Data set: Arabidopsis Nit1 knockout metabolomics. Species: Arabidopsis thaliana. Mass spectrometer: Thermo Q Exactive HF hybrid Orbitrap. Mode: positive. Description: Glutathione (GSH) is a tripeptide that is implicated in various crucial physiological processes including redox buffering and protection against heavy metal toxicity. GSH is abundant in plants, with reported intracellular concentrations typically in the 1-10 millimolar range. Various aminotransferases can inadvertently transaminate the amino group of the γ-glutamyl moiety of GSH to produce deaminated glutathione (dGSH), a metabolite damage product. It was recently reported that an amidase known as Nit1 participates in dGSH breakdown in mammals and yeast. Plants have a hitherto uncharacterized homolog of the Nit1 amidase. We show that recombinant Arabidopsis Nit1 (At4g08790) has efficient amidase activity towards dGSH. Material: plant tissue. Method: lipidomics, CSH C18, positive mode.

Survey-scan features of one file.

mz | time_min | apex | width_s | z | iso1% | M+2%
137.3694 | 4.66 | 1.4e6 | 2 | - | - | -
184.6290 | 4.66 | 1.0e6 | 2 | - | - | -
137.3726 | 4.66 | 9.6e5 | 2 | - | - | -
864.6568 | 4.66 | 8.5e5 | 2 | - | - | -
153.8720 | 4.66 | 8.4e5 | 2 | - | - | -
184.6336 | 4.66 | 5.5e5 | 2 | - | - | -
153.8754 | 4.66 | 5.1e5 | 3 | - | - | -
821.5894 | 4.67 | 2.7e6 | 2 | - | - | -
743.4842 | 4.67 | 2.1e6 | 2 | - | - | -
781.5592 | 4.67 | 8.6e5 | 3 | - | - | -
815.5074 | 4.67 | 8.2e5 | 3 | - | - | -
199.1478 | 4.67 | 5.1e5 | 2 | - | - | -
839.5752 | 4.67 | 3.8e6 | 3 | 1 | 35 | -
747.5630 | 4.67 | 1.5e6 | 3 | - | - | -
719.5773 | 4.67 | 1.1e6 | 3 | - | - | -
601.5195 | 4.67 | 8.1e5 | 3 | - | - | -
214.0778 | 4.68 | 1.4e6 | 19 | - | - | -
232.1198 | 4.68 | 1.2e6 | 17 | - | - | -
217.0889 | 4.68 | 1.1e6 | 3 | - | - | -
556.5213 | 4.68 | 5.0e5 | 4 | - | - | -
141.0006 | 4.69 | 4.6e6 | 19 | - | - | -
216.0954 | 4.69 | 1.0e6 | 4 | - | - | -
159.0305 | 4.69 | 7.7e5 | 5 | - | - | -
160.0229 | 4.69 | 6.3e5 | 4 | - | - | -
233.1122 | 4.69 | 5.0e5 | 4 | - | - | -
214.1019 | 4.69 | 1.4e6 | 15 | - | - | -
324.2172 | 4.69 | 7.8e5 | 4 | - | - | -
219.0477 | 4.69 | 7.5e5 | 5 | - | - | -
171.1494 | 4.69 | 4.8e5 | 5 | - | - | -
555.5183 | 4.70 | 3.2e6 | 3 | - | - | -
919.5586 | 4.70 | 1.3e6 | 3 | - | - | -
186.1353 | 4.70 | 9.1e5 | 3 | - | - | -
790.5605 | 4.70 | 8.1e5 | 3 | - | - | -
937.5862 | 4.70 | 6.1e5 | 2 | - | - | -
186.1403 | 4.70 | 6.0e5 | 4 | - | - | -
179.1387 | 4.70 | 5.5e5 | 3 | - | - | -
841.5775 | 4.70 | 5.3e5 | 1 | - | - | -
681.4733 | 4.70 | 5.2e5 | 2 | - | - | -
179.1433 | 4.70 | 4.5e5 | 3 | - | - | -
698.4999 | 4.71 | 4.9e6 | 2 | 1 | 52 | 10
769.5006 | 4.71 | 1.1e6 | 3 | 1 | 61 | -
920.6299 | 4.71 | 1.1e6 | 3 | 1 | 44 | -
146.0636 | 4.71 | 4.5e5 | 3 | - | - | -
736.4910 | 4.72 | 1.8e6 | 3 | 1 | 47 | -
202.1429 | 4.72 | 7.2e5 | 3 | - | - | -
143.8733 | 4.72 | 5.8e5 | 2 | - | - | -
865.6225 | 4.72 | 5.7e5 | 2 | - | - | -
573.4874 | 4.73 | 3.9e6 | 3 | 1 | 53 | -
178.6286 | 4.73 | 3.8e6 | 3 | 2 | 13 | -
178.8742 | 4.73 | 2.5e6 | 3 | - | - | -
178.8793 | 4.73 | 1.6e6 | 3 | - | - | -
191.1326 | 4.73 | 6.7e5 | 2 | - | - | -
801.6110 | 4.73 | 6.5e5 | 2 | - | - | -
864.6191 | 4.73 | 6.1e5 | 4 | - | - | -
944.6466 | 4.73 | 5.7e5 | 2 | - | - | -
202.1485 | 4.73 | 4.7e5 | 3 | - | - | -
643.5295 | 4.75 | 6.2e5 | 2 | - | - | -
185.1327 | 4.75 | 3.7e6 | 3 | - | - | -
754.5388 | 4.75 | 3.2e6 | 2 | 1 | 41 | -
185.3782 | 4.75 | 2.5e6 | 3 | - | - | -
185.3834 | 4.75 | 1.7e6 | 3 | - | - | -
706.5379 | 4.75 | 1.4e6 | 3 | - | - | -
578.5225 | 4.75 | 1.4e6 | 3 | - | - | -
837.5500 | 4.75 | 1.3e6 | 3 | - | - | -
740.1576 | 4.75 | 5.2e5 | 2 | - | - | -
569.4360 | 4.76 | 3.3e6 | 3 | 1 | 42 | -
599.5031 | 4.76 | 2.2e6 | 3 | 1 | 54 | -
854.5754 | 4.76 | 2.1e6 | 3 | 1 | 53 | -
860.6031 | 4.77 | 8.2e5 | 2 | 1 | 44 | -
798.5656 | 4.77 | 4.7e5 | 4 | - | - | -
199.1888 | 4.77 | 2.0e6 | 22 | - | - | -
989.6181 | 4.77 | 1.4e6 | 3 | 1 | 53 | -
759.5639 | 4.77 | 5.5e5 | 4 | - | - | -
762.5046 | 4.78 | 3.8e6 | 4 | 1 | 42 | -
641.5147 | 4.78 | 1.8e6 | 3 | 1 | 43 | -
281.1652 | 4.78 | 6.5e5 | 10 | - | - | -
761.5194 | 4.78 | 4.3e5 | 2 | - | - | -
461.3632 | 4.79 | 1.9e6 | 3 | 1 | 30 | -
478.3899 | 4.79 | 7.8e5 | 5 | - | - | -
589.5200 | 4.79 | 5.3e5 | 3 | - | - | -
903.5638 | 4.80 | 1.9e6 | 3 | 1 | 56 | 21
923.5159 | 4.80 | 1.9e6 | 3 | 1 | 68 | 48
300.1449 | 4.80 | 1.0e6 | 13 | - | - | -
937.5879 | 4.80 | 9.8e5 | 3 | 1 | 66 | 24
838.5562 | 4.80 | 6.4e5 | 5 | 1 | 48 | -
392.2880 | 4.80 | 1.8e6 | 18 | - | - | -
909.5386 | 4.80 | 1.5e6 | 2 | 1 | 58 | 32
760.5945 | 4.80 | 1.4e6 | 3 | 1 | 51 | -
799.5340 | 4.80 | 1.3e6 | 4 | 1 | 51 | 17
769.4879 | 4.80 | 9.3e5 | 3 | 1 | 39 | 26
797.5188 | 4.80 | 7.9e5 | 3 | 1 | 55 | -
395.3676 | 4.80 | 7.4e5 | 3 | 1 | 33 | -
892.6082 | 4.80 | 5.5e5 | 3 | 1 | 45 | -
187.0577 | 4.80 | 5.2e5 | 10 | - | - | -
887.5698 | 4.80 | 4.9e5 | 3 | 1 | 52 | -
787.5338 | 4.81 | 4.9e6 | 3 | 1 | 50 | 15
773.5184 | 4.81 | 1.9e6 | 3 | 1 | 56 | 13
603.4998 | 4.81 | 4.8e5 | 4 | - | - | -
436.3427 | 4.81 | 4.4e5 | 7 | - | - | -
690.5081 | 4.82 | 3.6e6 | 7 | - | - | -
